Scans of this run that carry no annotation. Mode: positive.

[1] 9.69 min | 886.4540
m/z 103.076; intensity 100
m/z 147.102; intensity 22
m/z 239.095; intensity 14
m/z 147.047; intensity 10
m/z 299.061; intensity 9
m/z 167.055; intensity 7
m/z 89.060; intensity 7
m/z 91.058; intensity 5
m/z 191.073; intensity 5
m/z 237.079; intensity 5
m/z 95.016; intensity 4
m/z 225.043; intensity 4
m/z 104.079; intensity 4

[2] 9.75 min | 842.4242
m/z 103.076; intensity 100
m/z 147.101; intensity 24
m/z 239.095; intensity 13
m/z 299.061; intensity 11
m/z 147.047; intensity 9
m/z 167.055; intensity 6
m/z 237.079; intensity 6
m/z 89.060; intensity 5
m/z 225.043; intensity 5
m/z 91.058; intensity 5
m/z 104.079; intensity 5
m/z 191.073; intensity 4

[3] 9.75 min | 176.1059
m/z 135.079; intensity 100
m/z 176.106; intensity 61
m/z 134.071; intensity 59
m/z 82.053; intensity 35
m/z 95.061; intensity 26
m/z 94.053; intensity 17
m/z 136.086; intensity 16
m/z 135.067; intensity 15
m/z 108.069; intensity 11
m/z 161.082; intensity 10
m/z 93.045; intensity 10
m/z 120.056; intensity 8
m/z 122.071; intensity 8
m/z 136.074; intensity 8
m/z 137.082; intensity 7
m/z 153.090; intensity 7
m/z 110.072; intensity 6
m/z 149.082; intensity 6
m/z 83.061; intensity 5
m/z 97.077; intensity 5
m/z 109.077; intensity 4
m/z 108.057; intensity 4

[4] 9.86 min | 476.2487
m/z 155.070; intensity 100
m/z 433.206; intensity 73
m/z 200.237; intensity 72
m/z 173.081; intensity 24
m/z 217.107; intensity 20
m/z 434.210; intensity 20
m/z 201.241; intensity 14
m/z 389.189; intensity 11
m/z 111.046; intensity 10
m/z 98.985; intensity 6
m/z 156.075; intensity 5
m/z 433.151; intensity 4

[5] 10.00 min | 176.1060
m/z 135.079; intensity 100
m/z 176.106; intensity 69
m/z 134.071; intensity 55
m/z 82.053; intensity 39
m/z 95.061; intensity 27
m/z 136.086; intensity 16
m/z 94.053; intensity 14
m/z 135.067; intensity 13
m/z 161.082; intensity 10
m/z 108.069; intensity 10
m/z 93.045; intensity 9
m/z 120.056; intensity 8
m/z 122.071; intensity 8
m/z 136.074; intensity 7
m/z 137.082; intensity 7
m/z 153.090; intensity 7
m/z 149.082; intensity 6
m/z 110.072; intensity 6
m/z 83.061; intensity 6
m/z 97.077; intensity 5
m/z 109.077; intensity 5
m/z 150.103; intensity 4

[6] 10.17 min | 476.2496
m/z 200.237; intensity 100
m/z 155.070; intensity 83
m/z 433.206; intensity 68
m/z 434.209; intensity 23
m/z 201.241; intensity 20
m/z 173.081; intensity 20
m/z 217.107; intensity 19
m/z 389.181; intensity 14
m/z 111.046; intensity 10

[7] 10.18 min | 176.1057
m/z 135.079; intensity 100
m/z 176.106; intensity 74
m/z 134.071; intensity 50
m/z 82.053; intensity 38
m/z 95.061; intensity 24
m/z 94.053; intensity 15
m/z 136.086; intensity 12
m/z 161.082; intensity 10
m/z 153.090; intensity 9
m/z 108.068; intensity 9
m/z 93.045; intensity 8
m/z 122.071; intensity 6
m/z 120.056; intensity 6
m/z 136.074; intensity 6
m/z 149.082; intensity 5
m/z 137.082; intensity 5
m/z 110.072; intensity 5
m/z 83.061; intensity 4

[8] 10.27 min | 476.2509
m/z 200.237; intensity 100
m/z 155.070; intensity 95
m/z 433.207; intensity 84
m/z 201.241; intensity 26
m/z 173.081; intensity 24
m/z 434.210; intensity 20
m/z 217.107; intensity 17
m/z 111.045; intensity 14
m/z 389.187; intensity 9

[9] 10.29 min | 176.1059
m/z 135.079; intensity 100
m/z 134.071; intensity 60
m/z 176.106; intensity 59
m/z 82.053; intensity 37
m/z 95.061; intensity 26
m/z 136.087; intensity 20
m/z 94.053; intensity 17
m/z 135.067; intensity 16
m/z 136.074; intensity 11
m/z 161.082; intensity 11
m/z 108.069; intensity 11
m/z 93.045; intensity 10
m/z 122.071; intensity 9
m/z 137.082; intensity 8
m/z 120.056; intensity 8
m/z 110.072; intensity 8
m/z 149.082; intensity 7
m/z 153.090; intensity 6
m/z 83.061; intensity 6
m/z 109.077; intensity 6
m/z 97.076; intensity 5
m/z 108.056; intensity 5

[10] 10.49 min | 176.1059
m/z 135.079; intensity 100
m/z 176.106; intensity 57
m/z 134.071; intensity 55
m/z 82.053; intensity 32
m/z 95.061; intensity 25
m/z 136.086; intensity 17
m/z 94.053; intensity 15
m/z 135.067; intensity 14
m/z 108.069; intensity 10
m/z 161.082; intensity 10
m/z 93.045; intensity 10
m/z 136.074; intensity 9
m/z 122.071; intensity 8
m/z 137.082; intensity 7
m/z 153.090; intensity 7
m/z 120.056; intensity 7
m/z 149.082; intensity 6
m/z 110.072; intensity 6
m/z 83.061; intensity 6
m/z 109.077; intensity 5
m/z 107.061; intensity 4
m/z 108.057; intensity 4

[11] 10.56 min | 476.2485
m/z 155.070; intensity 100
m/z 200.237; intensity 90
m/z 433.206; intensity 73
m/z 201.244; intensity 23
m/z 173.081; intensity 19
m/z 434.211; intensity 17
m/z 217.111; intensity 15
m/z 111.044; intensity 13
m/z 389.187; intensity 11
m/z 156.076; intensity 8

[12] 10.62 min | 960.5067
m/z 103.076; intensity 100
m/z 147.102; intensity 17
m/z 89.061; intensity 12
m/z 95.016; intensity 8
m/z 104.080; intensity 7
m/z 147.049; intensity 6
m/z 133.086; intensity 6
m/z 225.043; intensity 5
m/z 299.067; intensity 4
m/z 91.059; intensity 4

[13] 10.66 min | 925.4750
m/z 103.076; intensity 100
m/z 147.101; intensity 19
m/z 89.060; intensity 11
m/z 147.047; intensity 8
m/z 95.017; intensity 6
m/z 225.046; intensity 6
m/z 133.086; intensity 6
m/z 91.058; intensity 5
m/z 299.062; intensity 5
m/z 104.079; intensity 5
m/z 87.045; intensity 4

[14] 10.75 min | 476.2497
m/z 200.237; intensity 100
m/z 433.207; intensity 45
m/z 155.070; intensity 43
m/z 201.241; intensity 21
m/z 173.083; intensity 12
m/z 434.210; intensity 12
m/z 217.107; intensity 10
m/z 389.189; intensity 5
m/z 111.046; intensity 5

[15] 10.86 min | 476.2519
m/z 200.237; intensity 100
m/z 155.070; intensity 27
m/z 201.244; intensity 19
m/z 90.977; intensity 17
m/z 433.208; intensity 14
m/z 173.083; intensity 7
m/z 217.110; intensity 6
m/z 434.219; intensity 5

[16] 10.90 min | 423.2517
m/z 359.208; intensity 100
m/z 189.006; intensity 80
m/z 377.219; intensity 70
m/z 174.992; intensity 66
m/z 173.011; intensity 45
m/z 177.008; intensity 43
m/z 116.972; intensity 37
m/z 203.021; intensity 33
m/z 361.205; intensity 29
m/z 360.214; intensity 28
m/z 395.229; intensity 28
m/z 158.995; intensity 26
m/z 145.016; intensity 25
m/z 187.029; intensity 25
m/z 341.204; intensity 23
m/z 199.029; intensity 22
m/z 185.014; intensity 20
m/z 181.055; intensity 19
m/z 116.986; intensity 18
m/z 191.004; intensity 17
m/z 379.223; intensity 17
m/z 191.024; intensity 16

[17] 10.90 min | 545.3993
m/z 200.237; intensity 100
m/z 270.315; intensity 43
m/z 201.241; intensity 13
m/z 271.319; intensity 10

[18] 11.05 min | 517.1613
m/z 517.159; intensity 100
m/z 251.080; intensity 59
m/z 273.069; intensity 33
m/z 163.030; intensity 19
m/z 361.123; intensity 18
m/z 232.931; intensity 7
m/z 252.087; intensity 6
m/z 103.076; intensity 5
m/z 489.175; intensity 4
m/z 250.938; intensity 4
m/z 84.961; intensity 3

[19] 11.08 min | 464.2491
m/z 336.803; intensity 100
m/z 308.808; intensity 55
m/z 318.798; intensity 36
m/z 314.824; intensity 36
m/z 326.822; intensity 35
m/z 155.072; intensity 34
m/z 298.827; intensity 23
m/z 447.192; intensity 10
m/z 217.109; intensity 10
m/z 437.763; intensity 10
m/z 84.961; intensity 9
m/z 173.084; intensity 9
m/z 334.810; intensity 9
m/z 187.100; intensity 9
m/z 383.790; intensity 8
m/z 414.788; intensity 8
m/z 266.914; intensity 8
m/z 365.780; intensity 8
m/z 192.914; intensity 6
m/z 254.893; intensity 6
m/z 111.046; intensity 6
m/z 90.972; intensity 6

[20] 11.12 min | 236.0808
m/z 213.923; intensity 100
m/z 236.080; intensity 89
m/z 155.070; intensity 65
m/z 163.028; intensity 31
m/z 214.085; intensity 29
m/z 201.923; intensity 27
m/z 203.938; intensity 20
m/z 231.933; intensity 20
m/z 183.912; intensity 19
m/z 169.933; intensity 15
m/z 219.933; intensity 13
m/z 173.083; intensity 12
m/z 181.038; intensity 12
m/z 84.960; intensity 12
m/z 113.965; intensity 11
m/z 181.065; intensity 10
m/z 111.044; intensity 10
m/z 159.069; intensity 9
m/z 155.977; intensity 9
m/z 193.100; intensity 8
m/z 172.980; intensity 8
m/z 214.926; intensity 7

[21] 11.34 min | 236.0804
m/z 213.923; intensity 100
m/z 201.923; intensity 24
m/z 203.938; intensity 23
m/z 183.912; intensity 21
m/z 236.080; intensity 19
m/z 155.070; intensity 18
m/z 169.933; intensity 17
m/z 231.933; intensity 17
m/z 219.933; intensity 11
m/z 163.028; intensity 8
m/z 214.923; intensity 7
m/z 193.097; intensity 7
m/z 173.081; intensity 7
m/z 214.089; intensity 6
m/z 185.931; intensity 5
m/z 111.045; intensity 4
m/z 213.894; intensity 4
m/z 113.965; intensity 4

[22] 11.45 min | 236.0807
m/z 213.923; intensity 100
m/z 201.922; intensity 21
m/z 203.938; intensity 19
m/z 236.080; intensity 19
m/z 183.912; intensity 18
m/z 231.933; intensity 17
m/z 169.933; intensity 15
m/z 155.070; intensity 13
m/z 219.933; intensity 11
m/z 163.028; intensity 7
m/z 214.923; intensity 7
m/z 214.085; intensity 6
m/z 185.928; intensity 5
m/z 213.894; intensity 4
m/z 173.083; intensity 4

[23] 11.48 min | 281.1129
m/z 219.076; intensity 100
m/z 237.087; intensity 38
m/z 231.900; intensity 37
m/z 107.071; intensity 30
m/z 259.895; intensity 30
m/z 89.060; intensity 29
m/z 236.882; intensity 29
m/z 193.097; intensity 24
m/z 253.885; intensity 23
m/z 208.886; intensity 19
m/z 220.080; intensity 17
m/z 241.888; intensity 16
m/z 175.050; intensity 13
m/z 226.895; intensity 13
m/z 147.057; intensity 11
m/z 215.906; intensity 9
m/z 257.880; intensity 9
m/z 213.892; intensity 9
m/z 197.894; intensity 7
m/z 193.062; intensity 7
m/z 254.888; intensity 4

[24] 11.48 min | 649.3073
m/z 155.070; intensity 100
m/z 217.110; intensity 29
m/z 173.083; intensity 28
m/z 111.046; intensity 18
m/z 649.312; intensity 14
m/z 156.076; intensity 8
m/z 607.299; intensity 5
m/z 156.027; intensity 5
m/z 374.335; intensity 5

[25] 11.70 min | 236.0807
m/z 213.923; intensity 100
m/z 201.923; intensity 24
m/z 203.938; intensity 22
m/z 183.912; intensity 21
m/z 169.933; intensity 20
m/z 155.070; intensity 16
m/z 231.933; intensity 16
m/z 236.081; intensity 15
m/z 219.936; intensity 11
m/z 214.927; intensity 8
m/z 163.028; intensity 8
m/z 185.928; intensity 6
m/z 214.086; intensity 5
m/z 173.081; intensity 4

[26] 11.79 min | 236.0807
m/z 213.923; intensity 100
m/z 201.922; intensity 28
m/z 203.938; intensity 25
m/z 183.912; intensity 23
m/z 236.080; intensity 19
m/z 169.933; intensity 19
m/z 155.070; intensity 19
m/z 231.933; intensity 16
m/z 219.933; intensity 14
m/z 163.030; intensity 9
m/z 214.926; intensity 7
m/z 214.086; intensity 7
m/z 185.928; intensity 6
m/z 173.081; intensity 4

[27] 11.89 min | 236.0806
m/z 213.923; intensity 100
m/z 201.923; intensity 25
m/z 236.080; intensity 21
m/z 183.912; intensity 21
m/z 155.072; intensity 19
m/z 203.938; intensity 19
m/z 169.933; intensity 17
m/z 231.933; intensity 17
m/z 219.933; intensity 10
m/z 163.028; intensity 9
m/z 214.089; intensity 8
m/z 214.926; intensity 7
m/z 185.928; intensity 6

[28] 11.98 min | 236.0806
m/z 213.923; intensity 100
m/z 201.923; intensity 27
m/z 236.080; intensity 24
m/z 183.912; intensity 22
m/z 203.938; intensity 21
m/z 169.933; intensity 18
m/z 155.070; intensity 18
m/z 231.933; intensity 17
m/z 219.933; intensity 12
m/z 163.028; intensity 10
m/z 214.927; intensity 9
m/z 185.928; intensity 7
m/z 214.089; intensity 6
m/z 173.084; intensity 4

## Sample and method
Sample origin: Homo sapiens
MS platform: Q Exactive
Preparation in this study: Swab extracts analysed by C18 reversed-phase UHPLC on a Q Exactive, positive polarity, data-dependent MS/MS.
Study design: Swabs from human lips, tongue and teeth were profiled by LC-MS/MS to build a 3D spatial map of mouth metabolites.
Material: mouth swab
Method: C18 RP-UHPLC, Q Exactive, positive mode
Study: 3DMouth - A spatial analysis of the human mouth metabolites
